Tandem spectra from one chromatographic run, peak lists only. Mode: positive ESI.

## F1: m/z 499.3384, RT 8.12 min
ProductMz:
177.113; 195.065; 200.065; 201.168; 260.248; 265.139; 299.163; 331.223; 337.204; 400.333; 481.329; 497.313; 497.382; 499.337
Rel. Int.:
142; 103; 100; 251; 120; 175; 108; 116; 185; 168; 169; 164; 122; 1000

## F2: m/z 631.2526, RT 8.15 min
ProductMz:
219.104; 527.236; 537.224; 538.230; 539.226; 555.236; 556.249; 581.222; 582.219; 587.271; 588.256; 599.254; 629.331; 631.255
Rel. Int.:
114; 99; 1000; 378; 154; 321; 176; 542; 309; 241; 113; 99; 108; 344

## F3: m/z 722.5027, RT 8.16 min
ProductMz:
186.113; 204.126; 356.355; 467.370; 494.414; 506.422; 510.412; 524.420; 528.419; 529.427; 542.441; 543.443; 544.464; 589.482
Rel. Int.:
116; 146; 144; 191; 119; 123; 598; 246; 538; 238; 1000; 336; 129; 115

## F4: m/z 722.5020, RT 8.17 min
ProductMz:
186.114; 356.350; 467.370; 510.416; 511.422; 524.432; 528.426; 529.427; 542.437; 543.444; 544.449; 632.209; 719.508; 720.507
Rel. Int.:
107; 110; 73; 427; 86; 74; 745; 195; 1000; 293; 102; 175; 96; 116

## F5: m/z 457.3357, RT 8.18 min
ProductMz:
193.123; 194.121; 204.198; 219.176; 243.206; 259.247; 269.228; 369.316; 370.320; 393.314; 411.327; 421.349; 439.318; 440.322
Rel. Int.:
534; 171; 147; 134; 161; 140; 151; 580; 208; 458; 321; 174; 1000; 269

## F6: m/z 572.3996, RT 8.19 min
ProductMz:
225.112; 266.137; 331.210; 368.348; 369.359; 370.357; 389.247; 429.294; 447.295; 448.294; 505.332; 556.410; 561.360; 569.491
Rel. Int.:
294; 683; 285; 325; 481; 346; 775; 360; 1000; 310; 512; 315; 279; 315

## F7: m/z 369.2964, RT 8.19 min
ProductMz:
182.118; 187.116; 201.956; 203.140; 204.257; 219.174; 220.175; 267.965; 284.296; 288.156; 311.192; 323.034; 365.203; 369.298
Rel. Int.:
65; 96; 57; 208; 38; 1000; 138; 59; 49; 67; 54; 42; 50; 826

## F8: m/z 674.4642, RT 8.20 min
ProductMz:
267.121; 323.185; 324.190; 379.251; 415.178; 416.182; 433.188; 471.237; 487.218; 527.298; 528.303; 529.219; 530.226; 589.247
Rel. Int.:
885; 1000; 134; 86; 438; 130; 156; 314; 111; 246; 171; 132; 83; 107

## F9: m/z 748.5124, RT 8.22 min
ProductMz:
239.235; 241.149; 259.205; 275.204; 313.274; 315.228; 477.395; 478.393; 479.373; 480.371; 571.470; 572.484; 573.470; 688.400
Rel. Int.:
146; 86; 135; 105; 117; 84; 1000; 220; 607; 153; 608; 198; 101; 106

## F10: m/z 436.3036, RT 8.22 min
ProductMz:
184.074; 187.038; 211.155; 217.204; 219.206; 241.155; 251.123; 259.249; 275.278; 324.173; 325.193; 331.268; 402.312; 415.342
Rel. Int.:
525; 604; 662; 619; 590; 619; 611; 899; 741; 899; 511; 1000; 798; 590

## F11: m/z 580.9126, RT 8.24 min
ProductMz:
185.081; 191.104; 249.176; 281.293; 309.226; 325.200; 359.344; 379.254; 447.297; 448.300; 487.336; 505.336; 563.367; 563.423
Rel. Int.:
639; 557; 659; 633; 728; 620; 570; 564; 1000; 576; 659; 570; 766; 646

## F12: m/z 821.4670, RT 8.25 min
ProductMz:
177.130; 181.025; 184.073; 185.079; 313.274; 336.145; 391.060; 401.091; 467.359; 648.513; 805.485; 819.506; 819.561; 821.465
Rel. Int.:
26; 37; 260; 33; 39; 26; 25; 27; 30; 28; 26; 26; 57; 1000

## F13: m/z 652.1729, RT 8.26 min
ProductMz:
490.203; 566.251; 567.249; 575.268; 576.271; 592.154; 592.277; 595.294; 605.237; 619.417; 622.261; 635.291; 649.438; 650.426
Rel. Int.:
703; 335; 268; 895; 305; 358; 322; 579; 885; 446; 303; 519; 1000; 797

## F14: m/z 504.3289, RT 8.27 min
ProductMz:
181.123; 187.141; 216.099; 217.149; 229.195; 236.128; 257.121; 332.179; 335.250; 388.252; 392.207; 393.199; 469.359; 504.324
Rel. Int.:
219; 127; 234; 139; 127; 313; 158; 141; 125; 136; 496; 145; 144; 1000

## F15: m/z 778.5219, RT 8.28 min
ProductMz:
184.071; 275.207; 405.290; 467.371; 468.372; 468.407; 506.394; 537.418; 538.414; 619.470; 637.499; 638.509; 693.983; 716.422
Rel. Int.:
128; 93; 122; 1000; 186; 101; 107; 410; 131; 91; 167; 206; 99; 85

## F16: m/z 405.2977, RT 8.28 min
ProductMz:
193.054; 197.090; 219.135; 234.974; 235.159; 239.121; 250.172; 283.173; 286.186; 296.202; 320.057; 345.273; 346.272; 405.295
Rel. Int.:
137; 100; 74; 90; 127; 109; 59; 92; 120; 93; 172; 1000; 60; 795

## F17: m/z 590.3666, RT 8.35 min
ProductMz:
280.155; 418.220; 460.226; 461.231; 479.231; 492.246; 528.330; 530.346; 531.348; 533.255; 534.252; 564.232; 565.283; 590.367
Rel. Int.:
157; 73; 85; 86; 56; 57; 52; 196; 81; 1000; 186; 55; 68; 349

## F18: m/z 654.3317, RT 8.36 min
ProductMz:
525.183; 566.243; 568.269; 569.265; 581.240; 582.254; 595.253; 623.247; 635.278; 637.314; 638.304; 651.281; 651.427; 651.479
Rel. Int.:
286; 123; 656; 378; 1000; 346; 188; 167; 157; 338; 209; 318; 152; 154

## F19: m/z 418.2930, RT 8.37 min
ProductMz:
180.144; 223.038; 223.150; 257.193; 259.134; 259.168; 279.138; 301.251; 306.170; 307.171; 325.076; 363.252; 416.291; 418.290
Rel. Int.:
55; 76; 74; 57; 57; 54; 74; 61; 207; 185; 63; 59; 63; 1000

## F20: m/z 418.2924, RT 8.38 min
ProductMz:
184.069; 206.114; 211.153; 277.124; 277.163; 302.293; 304.149; 306.167; 316.124; 333.182; 339.314; 362.230; 381.321; 418.289
Rel. Int.:
185; 104; 139; 73; 81; 91; 70; 219; 69; 81; 94; 75; 71; 1000

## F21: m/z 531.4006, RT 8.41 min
ProductMz:
171.115; 182.077; 203.117; 240.081; 288.131; 308.258; 453.339; 472.387; 495.368; 499.373; 500.379; 529.347; 529.411; 531.399
Rel. Int.:
40; 35; 49; 35; 41; 41; 41; 37; 35; 818; 330; 57; 33; 1000

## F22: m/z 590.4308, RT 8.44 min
ProductMz:
262.145; 281.143; 282.136; 367.271; 507.365; 528.327; 530.346; 533.252; 534.265; 564.229; 569.520; 569.548; 570.532; 588.356
Rel. Int.:
106; 88; 88; 93; 226; 86; 367; 1000; 112; 88; 134; 147; 174; 128

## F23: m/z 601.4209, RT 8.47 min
ProductMz:
233.171; 276.207; 313.199; 331.208; 389.248; 390.263; 425.345; 447.291; 503.352; 521.395; 522.404; 543.381; 544.381; 599.379
Rel. Int.:
224; 190; 205; 299; 332; 215; 236; 395; 189; 717; 342; 1000; 350; 226

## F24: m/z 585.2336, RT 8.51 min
ProductMz:
237.109; 387.335; 421.258; 422.256; 467.214; 469.216; 493.185; 494.195; 495.193; 498.224; 509.214; 525.372; 567.226; 585.235
Rel. Int.:
154; 152; 1000; 287; 207; 206; 205; 607; 209; 310; 186; 158; 201; 451

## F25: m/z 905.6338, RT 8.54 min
ProductMz:
187.150; 189.164; 213.163; 219.173; 233.159; 249.151; 267.210; 405.318; 406.325; 407.330; 423.328; 433.307; 451.315; 469.333
Rel. Int.:
240; 217; 257; 227; 180; 438; 235; 1000; 194; 396; 474; 297; 576; 279

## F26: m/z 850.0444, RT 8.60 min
ProductMz:
184.071; 186.079; 215.129; 259.188; 263.062; 347.146; 523.445; 576.521; 589.481; 808.001; 808.999; 847.459; 847.556; 847.642
Rel. Int.:
158; 61; 54; 63; 55; 49; 51; 77; 64; 1000; 215; 53; 63; 62

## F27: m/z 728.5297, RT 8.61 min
ProductMz:
184.073; 264.234; 276.230; 277.246; 294.241; 364.320; 530.458; 532.468; 548.472; 549.470; 571.473; 589.488; 725.511; 726.523
Rel. Int.:
672; 442; 1000; 420; 498; 542; 876; 440; 950; 570; 453; 398; 475; 388

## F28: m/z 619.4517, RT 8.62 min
ProductMz:
227.123; 237.080; 285.014; 313.278; 425.312; 425.336; 503.309; 505.287; 520.375; 573.767; 587.388; 616.414; 617.407; 617.473
Rel. Int.:
113; 196; 126; 119; 120; 151; 149; 263; 161; 205; 119; 113; 1000; 255

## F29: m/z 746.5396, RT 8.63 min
ProductMz:
257.226; 272.258; 275.235; 292.266; 293.262; 294.238; 414.322; 546.470; 566.478; 567.483; 568.471; 584.481; 589.485; 743.499
Rel. Int.:
134; 294; 226; 162; 134; 121; 410; 143; 1000; 401; 190; 161; 135; 117

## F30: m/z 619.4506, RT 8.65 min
ProductMz:
264.015; 319.221; 321.237; 393.322; 411.370; 412.359; 445.294; 457.324; 505.283; 557.384; 616.417; 617.255; 617.414; 617.471
Rel. Int.:
91; 236; 179; 88; 570; 185; 86; 91; 86; 85; 98; 91; 1000; 272

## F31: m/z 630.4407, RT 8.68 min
ProductMz:
279.232; 308.146; 355.068; 389.248; 411.355; 447.293; 472.394; 482.383; 503.374; 505.326; 563.382; 572.388; 601.345; 628.477
Rel. Int.:
224; 198; 204; 338; 238; 1000; 440; 309; 222; 460; 415; 283; 211; 234

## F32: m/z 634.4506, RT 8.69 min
ProductMz:
454.385; 492.216; 535.269; 536.276; 550.259; 551.260; 552.271; 561.247; 576.384; 577.248; 579.262; 580.258; 621.279; 632.412
Rel. Int.:
153; 114; 324; 128; 1000; 259; 396; 191; 221; 125; 358; 118; 167; 398

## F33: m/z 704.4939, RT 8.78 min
ProductMz:
176.091; 177.087; 184.074; 185.078; 506.420; 524.427; 525.435; 540.459; 541.463; 542.441; 543.447; 544.447; 645.271; 701.495
Rel. Int.:
72; 53; 254; 51; 46; 274; 79; 100; 57; 1000; 361; 89; 40; 42

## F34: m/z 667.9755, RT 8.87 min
ProductMz:
231.154; 314.272; 319.224; 331.211; 389.259; 447.301; 505.332; 608.166; 664.419; 665.297; 665.428; 665.473; 666.306; 666.471
Rel. Int.:
104; 134; 104; 113; 136; 224; 164; 105; 108; 1000; 140; 143; 676; 114

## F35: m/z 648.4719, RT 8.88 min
ProductMz:
251.185; 300.172; 335.128; 354.221; 373.212; 412.369; 456.303; 457.306; 568.415; 569.427; 590.397; 591.397; 645.464; 646.456
Rel. Int.:
154; 152; 129; 127; 129; 137; 382; 159; 1000; 325; 576; 245; 149; 435

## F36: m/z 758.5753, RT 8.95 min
ProductMz:
184.077; 245.226; 274.251; 275.237; 280.262; 286.272; 292.269; 542.486; 543.502; 560.500; 561.504; 573.491; 579.518; 599.501
Rel. Int.:
411; 284; 344; 967; 410; 1000; 445; 447; 248; 484; 360; 357; 235; 326

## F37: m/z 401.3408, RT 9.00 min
ProductMz:
207.214; 211.144; 215.136; 219.210; 237.104; 247.246; 253.198; 291.276; 341.281; 365.324; 383.334; 384.338; 385.333; 401.338
Rel. Int.:
170; 214; 123; 121; 115; 147; 127; 213; 159; 121; 864; 180; 259; 1000

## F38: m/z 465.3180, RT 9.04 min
ProductMz:
190.020; 203.109; 243.736; 251.163; 283.097; 325.298; 351.174; 353.188; 354.194; 354.345; 403.316; 430.413; 463.300; 465.323
Rel. Int.:
70; 92; 70; 91; 98; 79; 70; 284; 109; 88; 151; 71; 102; 1000

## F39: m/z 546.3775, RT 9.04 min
ProductMz:
183.068; 209.081; 237.078; 243.083; 265.140; 377.194; 432.238; 434.253; 435.254; 437.219; 489.317; 490.316; 544.357; 546.376
Rel. Int.:
89; 66; 63; 63; 50; 45; 69; 322; 53; 50; 102; 56; 104; 1000

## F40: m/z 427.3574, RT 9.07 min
ProductMz:
173.095; 175.111; 175.146; 201.126; 203.178; 206.199; 215.144; 238.157; 279.216; 391.341; 393.381; 409.344; 410.355; 427.354
Rel. Int.:
114; 189; 138; 122; 189; 100; 131; 122; 129; 135; 100; 319; 107; 1000

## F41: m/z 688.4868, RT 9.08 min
ProductMz:
227.060; 331.206; 389.250; 390.254; 397.221; 429.277; 447.287; 505.337; 506.331; 526.448; 587.466; 589.477; 621.431; 679.466
Rel. Int.:
328; 491; 721; 383; 404; 336; 892; 321; 336; 1000; 432; 357; 887; 362

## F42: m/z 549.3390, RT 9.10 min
ProductMz:
183.063; 295.156; 317.176; 335.188; 347.302; 376.192; 377.192; 434.244; 489.316; 490.315; 546.371; 546.410; 547.389; 549.343
Rel. Int.:
363; 224; 417; 252; 219; 396; 1000; 382; 252; 344; 494; 228; 585; 946

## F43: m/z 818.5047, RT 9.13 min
ProductMz:
184.073; 185.076; 275.126; 286.184; 332.188; 351.194; 393.208; 686.435; 698.462; 757.492; 758.481; 759.495; 761.461; 818.502
Rel. Int.:
756; 49; 53; 45; 76; 42; 63; 56; 49; 44; 279; 88; 42; 1000

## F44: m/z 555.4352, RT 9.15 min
ProductMz:
181.122; 182.124; 206.117; 207.105; 208.134; 209.115; 234.114; 236.128; 237.131; 254.143; 277.153; 334.123; 446.244; 553.410
Rel. Int.:
254; 52; 43; 42; 293; 43; 64; 1000; 189; 52; 39; 58; 62; 72

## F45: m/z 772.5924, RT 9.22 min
ProductMz:
184.074; 247.242; 257.226; 274.253; 275.236; 282.278; 292.262; 300.289; 301.290; 310.274; 556.515; 574.520; 575.523; 592.530
Rel. Int.:
641; 144; 399; 328; 701; 217; 604; 1000; 178; 154; 179; 506; 163; 159

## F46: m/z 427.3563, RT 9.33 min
ProductMz:
189.167; 201.127; 201.162; 211.146; 229.004; 240.176; 251.190; 269.227; 341.311; 367.299; 391.356; 409.352; 410.349; 427.354
Rel. Int.:
164; 177; 271; 211; 208; 174; 161; 231; 171; 191; 274; 237; 242; 1000

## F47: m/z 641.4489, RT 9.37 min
ProductMz:
205.171; 235.134; 263.130; 281.142; 317.185; 335.195; 336.201; 417.300; 469.298; 477.319; 478.321; 479.321; 639.455; 641.448
Rel. Int.:
82; 98; 159; 177; 223; 120; 57; 81; 68; 1000; 401; 84; 58; 197

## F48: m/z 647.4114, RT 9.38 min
ProductMz:
223.095; 235.128; 263.127; 264.131; 281.137; 343.200; 475.268; 479.328; 492.333; 538.332; 587.393; 588.387; 645.438; 647.412
Rel. Int.:
134; 196; 290; 174; 491; 138; 197; 115; 120; 260; 385; 170; 451; 1000

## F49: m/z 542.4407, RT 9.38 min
ProductMz:
176.089; 177.097; 184.061; 299.061; 301.062; 331.334; 384.385; 506.422; 507.423; 512.432; 524.432; 525.431; 526.434; 542.445
Rel. Int.:
72; 43; 41; 55; 50; 53; 40; 264; 119; 37; 1000; 365; 60; 647

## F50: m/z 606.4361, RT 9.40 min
ProductMz:
217.123; 235.134; 258.147; 276.158; 277.163; 322.164; 323.161; 336.183; 364.179; 382.188; 434.288; 435.295; 494.314; 606.440
Rel. Int.:
522; 316; 592; 1000; 232; 656; 111; 478; 272; 170; 491; 384; 312; 448

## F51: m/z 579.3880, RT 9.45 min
ProductMz:
210.090; 247.252; 253.139; 323.194; 351.231; 409.178; 429.364; 465.242; 466.251; 467.261; 535.345; 577.372; 577.426; 579.388
Rel. Int.:
28; 42; 32; 31; 30; 42; 28; 84; 79; 188; 34; 220; 76; 1000

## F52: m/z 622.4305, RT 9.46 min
ProductMz:
186.122; 234.151; 235.124; 278.142; 390.263; 398.191; 408.269; 450.277; 510.304; 511.305; 540.011; 606.427; 620.629; 622.431
Rel. Int.:
148; 300; 150; 246; 318; 320; 166; 142; 414; 292; 213; 141; 138; 1000

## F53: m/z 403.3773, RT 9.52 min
ProductMz:
175.145; 201.119; 262.257; 330.282; 339.068; 343.042; 343.122; 384.321; 385.247; 396.083; 400.337; 401.248; 401.289; 401.338
Rel. Int.:
170; 257; 124; 141; 94; 150; 204; 128; 93; 131; 130; 152; 159; 1000

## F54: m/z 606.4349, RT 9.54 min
ProductMz:
235.133; 258.150; 276.158; 277.163; 280.152; 304.153; 305.159; 322.164; 323.169; 388.283; 434.291; 546.417; 547.415; 606.435
Rel. Int.:
38; 48; 297; 37; 38; 286; 40; 1000; 134; 55; 210; 67; 37; 82

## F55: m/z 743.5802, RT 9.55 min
ProductMz:
201.166; 213.164; 241.068; 405.314; 406.319; 407.335; 408.329; 433.309; 451.322; 469.341; 491.348; 663.492; 664.500; 685.482
Rel. Int.:
339; 272; 511; 698; 415; 256; 270; 287; 321; 298; 388; 516; 302; 1000

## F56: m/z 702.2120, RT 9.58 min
ProductMz:
223.063; 225.041; 281.051; 285.009; 299.062; 300.061; 341.016; 355.070; 356.071; 357.066; 359.028; 360.029; 371.097; 429.087
Rel. Int.:
427; 223; 163; 499; 671; 218; 284; 1000; 356; 229; 555; 269; 174; 234

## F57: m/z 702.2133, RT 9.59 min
ProductMz:
223.064; 225.042; 267.001; 281.049; 285.007; 299.062; 300.061; 341.017; 342.017; 355.070; 356.070; 357.065; 359.027; 417.235
Rel. Int.:
408; 343; 192; 189; 382; 605; 207; 268; 157; 1000; 394; 175; 591; 196

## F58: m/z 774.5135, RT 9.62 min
ProductMz:
184.073; 288.154; 334.165; 335.166; 352.173; 602.366; 662.388; 712.474; 714.490; 715.498; 716.494; 758.576; 772.496; 774.512
Rel. Int.:
230; 25; 88; 24; 37; 28; 28; 29; 152; 67; 35; 35; 73; 1000

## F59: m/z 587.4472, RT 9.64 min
ProductMz:
177.088; 193.050; 193.119; 195.066; 211.061; 213.077; 237.146; 281.173; 309.204; 310.207; 337.235; 441.316; 469.349; 479.259
Rel. Int.:
1000; 256; 596; 107; 416; 531; 85; 144; 342; 100; 356; 244; 177; 128

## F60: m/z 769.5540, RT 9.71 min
ProductMz:
270.150; 288.161; 306.170; 316.157; 317.158; 332.149; 334.165; 335.166; 352.176; 389.205; 408.237; 421.259; 430.285; 767.664
Rel. Int.:
179; 168; 153; 163; 99; 210; 1000; 191; 416; 107; 189; 109; 116; 151

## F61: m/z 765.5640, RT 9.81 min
ProductMz:
277.153; 305.147; 317.220; 343.198; 345.217; 389.208; 417.274; 421.248; 464.349; 477.295; 551.367; 705.541; 706.554; 765.555
Rel. Int.:
243; 714; 673; 262; 769; 1000; 210; 294; 243; 243; 212; 337; 299; 220

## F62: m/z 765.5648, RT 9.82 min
ProductMz:
303.211; 305.149; 317.218; 323.156; 343.209; 345.218; 379.223; 389.209; 421.247; 435.279; 509.352; 593.418; 705.539; 706.545
Rel. Int.:
259; 806; 611; 303; 263; 1000; 256; 543; 462; 435; 260; 417; 537; 272

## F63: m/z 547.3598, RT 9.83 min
ProductMz:
230.165; 251.054; 269.064; 271.072; 281.064; 282.069; 283.071; 457.431; 458.336; 460.234; 528.564; 545.324; 545.423; 547.358
Rel. Int.:
89; 259; 124; 139; 1000; 127; 124; 96; 109; 95; 118; 91; 177; 914

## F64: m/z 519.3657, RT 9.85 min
ProductMz:
173.132; 204.174; 239.097; 251.044; 295.112; 307.108; 308.102; 363.167; 407.238; 408.249; 428.363; 446.381; 447.425; 519.367
Rel. Int.:
56; 51; 50; 131; 61; 283; 56; 145; 331; 98; 52; 52; 75; 1000

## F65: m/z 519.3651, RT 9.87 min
ProductMz:
204.036; 225.034; 261.067; 307.105; 308.117; 407.240; 408.241; 410.255; 456.405; 461.379; 495.281; 517.390; 517.453; 519.362
Rel. Int.:
157; 135; 143; 181; 192; 463; 277; 139; 132; 166; 144; 288; 147; 1000

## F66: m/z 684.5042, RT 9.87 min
ProductMz:
210.079; 260.129; 309.130; 335.211; 382.217; 383.220; 494.344; 512.384; 519.366; 520.370; 624.491; 626.438; 682.449; 684.506
Rel. Int.:
93; 59; 64; 61; 277; 75; 212; 78; 1000; 253; 198; 81; 64; 84

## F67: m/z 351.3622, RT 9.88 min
ProductMz:
225.207; 349.179; 349.332
Rel. Int.:
295; 1000; 401

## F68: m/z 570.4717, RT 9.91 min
ProductMz:
176.093; 192.161; 213.164; 252.161; 286.206; 287.082; 337.204; 398.309; 406.362; 436.414; 534.448; 552.463; 553.457; 570.469
Rel. Int.:
166; 118; 128; 107; 137; 130; 105; 111; 115; 119; 177; 593; 283; 1000

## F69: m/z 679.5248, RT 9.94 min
ProductMz:
279.135; 353.209; 391.258; 392.262; 409.272; 465.333; 466.337; 483.344; 521.392; 522.390; 567.398; 595.467; 596.472; 679.523
Rel. Int.:
232; 208; 1000; 289; 102; 243; 133; 203; 193; 106; 144; 310; 127; 155

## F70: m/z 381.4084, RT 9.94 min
ProductMz:
181.066; 182.094; 217.000; 232.080; 239.087; 295.317; 298.311; 299.062; 299.320; 309.254; 318.313; 319.313; 362.338; 379.367
Rel. Int.:
102; 124; 90; 153; 135; 108; 1000; 106; 179; 85; 190; 149; 98; 93

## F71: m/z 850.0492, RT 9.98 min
ProductMz:
277.215; 591.493; 612.454; 619.434; 626.263; 675.988; 732.551; 791.577; 792.576; 808.002; 808.102; 809.004; 847.561; 847.619
Rel. Int.:
54; 39; 39; 63; 58; 40; 48; 153; 62; 1000; 41; 174; 162; 62

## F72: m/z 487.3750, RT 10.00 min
ProductMz:
316.805; 455.351; 456.351; 457.358; 473.357; 487.374
Rel. Int.:
34; 1000; 223; 102; 42; 699

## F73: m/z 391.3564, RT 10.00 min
ProductMz:
181.122; 209.147; 213.127; 225.043; 237.175; 269.191; 279.232; 299.067; 307.263; 321.283; 323.237; 335.297; 389.252; 391.361
Rel. Int.:
611; 363; 344; 1000; 437; 479; 450; 1000; 611; 730; 405; 527; 592; 724

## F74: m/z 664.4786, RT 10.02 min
ProductMz:
234.148; 278.136; 334.194; 380.205; 394.222; 440.231; 441.235; 492.341; 493.336; 510.352; 552.354; 553.358; 604.455; 664.475
Rel. Int.:
59; 100; 52; 106; 73; 254; 49; 176; 94; 49; 602; 281; 59; 1000

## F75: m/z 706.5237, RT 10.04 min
ProductMz:
306.131; 324.153; 326.159; 436.272; 438.288; 482.265; 550.415; 594.403; 595.405; 611.454; 646.460; 704.453; 704.483; 706.520
Rel. Int.:
147; 152; 169; 123; 327; 141; 169; 653; 173; 175; 156; 129; 178; 1000

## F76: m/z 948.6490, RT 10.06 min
ProductMz:
392.181; 429.188; 430.196; 485.248; 486.248; 541.319; 542.313; 595.253; 597.378; 622.240; 887.584; 931.508; 945.661; 946.614
Rel. Int.:
243; 283; 222; 905; 257; 1000; 373; 460; 325; 223; 377; 239; 233; 322

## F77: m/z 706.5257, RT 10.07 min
ProductMz:
300.288; 306.133; 352.142; 418.252; 446.246; 464.264; 482.277; 483.280; 548.386; 550.408; 551.417; 594.405; 595.404; 706.523
Rel. Int.:
50; 112; 71; 47; 51; 71; 269; 54; 86; 56; 47; 584; 258; 1000

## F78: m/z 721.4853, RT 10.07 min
ProductMz:
236.096; 239.054; 267.089; 285.099; 308.151; 326.158; 332.155; 350.167; 438.292; 661.479; 662.467; 719.473; 719.533; 721.489
Rel. Int.:
146; 113; 251; 229; 532; 104; 278; 107; 106; 211; 127; 482; 107; 1000

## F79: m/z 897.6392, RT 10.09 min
ProductMz:
342.167; 370.166; 388.179; 406.188; 407.188; 416.246; 448.191; 462.249; 480.254; 507.312; 536.327; 599.505; 600.510; 623.251
Rel. Int.:
112; 107; 284; 1000; 233; 74; 89; 294; 136; 71; 78; 125; 97; 226

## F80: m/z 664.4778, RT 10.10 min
ProductMz:
216.138; 260.129; 278.137; 324.148; 380.206; 440.222; 492.328; 508.356; 548.391; 550.364; 552.351; 553.357; 662.497; 664.479
Rel. Int.:
75; 58; 103; 98; 78; 109; 108; 50; 47; 43; 602; 244; 198; 1000

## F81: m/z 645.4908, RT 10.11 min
ProductMz:
177.089; 178.089; 193.120; 245.115; 265.181; 286.143; 304.155; 309.205; 310.219; 337.234; 378.230; 406.217; 425.329; 469.348
Rel. Int.:
1000; 133; 593; 105; 499; 268; 105; 545; 82; 606; 331; 122; 113; 247

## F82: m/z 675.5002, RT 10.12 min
ProductMz:
177.088; 193.121; 265.178; 279.129; 335.195; 337.234; 353.205; 391.259; 395.141; 409.273; 465.335; 483.344; 521.394; 595.475
Rel. Int.:
657; 194; 448; 168; 433; 327; 366; 1000; 140; 179; 474; 185; 398; 166

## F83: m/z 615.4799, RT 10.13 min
ProductMz:
177.089; 178.092; 193.119; 194.119; 195.067; 265.177; 309.202; 310.200; 325.234; 337.234; 338.237; 469.348; 470.351; 497.376
Rel. Int.:
1000; 108; 599; 63; 48; 47; 333; 70; 42; 360; 49; 234; 44; 106

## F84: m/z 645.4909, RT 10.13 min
ProductMz:
177.088; 190.123; 193.119; 245.116; 265.176; 286.144; 304.155; 309.205; 322.162; 337.234; 338.237; 378.226; 469.349; 490.346
Rel. Int.:
1000; 93; 378; 78; 467; 427; 158; 423; 96; 622; 117; 468; 244; 100

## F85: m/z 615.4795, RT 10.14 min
ProductMz:
177.089; 178.092; 193.119; 194.121; 195.064; 197.082; 223.060; 237.147; 241.069; 309.202; 337.234; 338.235; 469.352; 497.380
Rel. Int.:
1000; 126; 650; 76; 99; 65; 63; 62; 88; 404; 545; 129; 212; 90

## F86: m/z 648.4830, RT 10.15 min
ProductMz:
190.123; 226.124; 245.117; 286.143; 287.148; 304.154; 322.166; 332.221; 350.160; 360.218; 378.228; 379.231; 406.222; 490.350
Rel. Int.:
327; 147; 139; 1000; 200; 478; 174; 166; 192; 252; 992; 221; 449; 174

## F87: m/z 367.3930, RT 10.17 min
ProductMz:
194.192; 199.962; 215.185; 256.269; 258.260; 284.292; 312.328; 322.187; 327.181
Rel. Int.:
132; 91; 152; 146; 110; 1000; 735; 53; 126

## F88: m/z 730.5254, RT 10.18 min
ProductMz:
195.102; 207.101; 209.077; 237.079; 239.091; 240.095; 257.104; 279.087; 320.152; 369.225; 618.400; 619.396; 728.507; 730.523
Rel. Int.:
26; 26; 26; 39; 95; 46; 86; 44; 26; 38; 66; 60; 110; 1000

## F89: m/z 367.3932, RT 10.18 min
ProductMz:
185.140; 199.974; 200.114; 228.229; 245.032; 256.263; 284.298; 285.325; 287.215; 302.307; 310.302; 312.327; 313.326
Rel. Int.:
96; 142; 152; 230; 186; 558; 910; 140; 222; 145; 83; 1000; 411

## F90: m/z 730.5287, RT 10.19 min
ProductMz:
195.106; 200.088; 211.096; 237.077; 239.092; 257.102; 279.088; 281.101; 369.231; 556.411; 618.393; 674.471; 728.506; 730.523
Rel. Int.:
31; 39; 45; 94; 293; 90; 31; 30; 51; 27; 56; 27; 116; 1000

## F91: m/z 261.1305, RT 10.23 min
ProductMz:
199.043; 202.096; 219.092; 261.132
Rel. Int.:
47; 122; 72; 1000

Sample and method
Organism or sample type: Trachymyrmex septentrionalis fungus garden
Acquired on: maXis
Study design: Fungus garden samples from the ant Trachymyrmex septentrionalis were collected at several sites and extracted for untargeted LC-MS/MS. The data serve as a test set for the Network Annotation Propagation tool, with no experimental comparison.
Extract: dichloromethane/methanol
Material: fungus garden
Method: C18 reversed phase, ESI, maXis Q-TOF
Project: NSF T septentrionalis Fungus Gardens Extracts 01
